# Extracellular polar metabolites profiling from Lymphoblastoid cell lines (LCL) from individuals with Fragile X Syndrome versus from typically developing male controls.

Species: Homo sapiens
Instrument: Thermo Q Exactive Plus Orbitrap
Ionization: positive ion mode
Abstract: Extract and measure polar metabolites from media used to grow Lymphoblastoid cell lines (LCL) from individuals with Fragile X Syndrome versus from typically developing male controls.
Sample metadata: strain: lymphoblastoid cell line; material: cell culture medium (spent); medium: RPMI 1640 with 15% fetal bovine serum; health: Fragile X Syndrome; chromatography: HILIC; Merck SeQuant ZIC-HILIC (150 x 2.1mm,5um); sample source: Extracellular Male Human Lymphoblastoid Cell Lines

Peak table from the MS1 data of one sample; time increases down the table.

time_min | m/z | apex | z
9.27 | 175.083 | 5.3e4 | -
9.27 | 212.212 | 4.3e4 | -
9.27 | 263.160 | 3.7e4 | -
9.27 | 82.014 | 3.6e4 | -
9.30 | 190.119 | 6.3e4 | -
9.30 | 381.079 | 6.0e4 | -
9.30 | 464.953 | 3.9e4 | -
9.30 | 322.950 | 3.8e4 | -
9.30 | 126.077 | 3.1e4 | -
9.32 | 912.730 | 1.3e5 | -
9.32 | 912.664 | 1.1e5 | -
9.32 | 241.154 | 6.8e4 | -
9.32 | 318.932 | 5.1e4 | -
9.32 | 171.096 | 4.3e4 | -
9.32 | 502.316 | 3.8e4 | -
9.35 | 306.976 | 2.7e5 | -
9.35 | 547.001 | 1.0e5 | -
9.35 | 241.041 | 7.3e4 | -
9.35 | 88.095 | 5.6e4 | -
9.35 | 150.055 | 4.9e4 | -
9.35 | 287.016 | 4.9e4 | -
9.35 | 191.066 | 4.8e4 | -
9.35 | 198.124 | 3.4e4 | -
9.35 | 168.138 | 2.9e4 | -
9.37 | 296.950 | 3.1e5 | -
9.37 | 536.974 | 2.0e5 | 1
9.37 | 339.972 | 1.6e5 | -
9.37 | 296.106 | 1.5e5 | -
9.37 | 558.956 | 1.3e5 | 1
9.37 | 157.074 | 1.1e5 | -
9.37 | 279.154 | 9.5e4 | -
9.37 | 250.945 | 7.5e4 | -
9.37 | 304.027 | 7.3e4 | -
9.37 | 568.982 | 6.5e4 | -
9.37 | 503.037 | 5.4e4 | -
9.37 | 74.024 | 4.9e4 | -
9.37 | 582.933 | 4.6e4 | -
9.37 | 191.139 | 4.2e4 | -
9.37 | 326.009 | 3.9e4 | -
9.37 | 168.077 | 3.1e4 | -
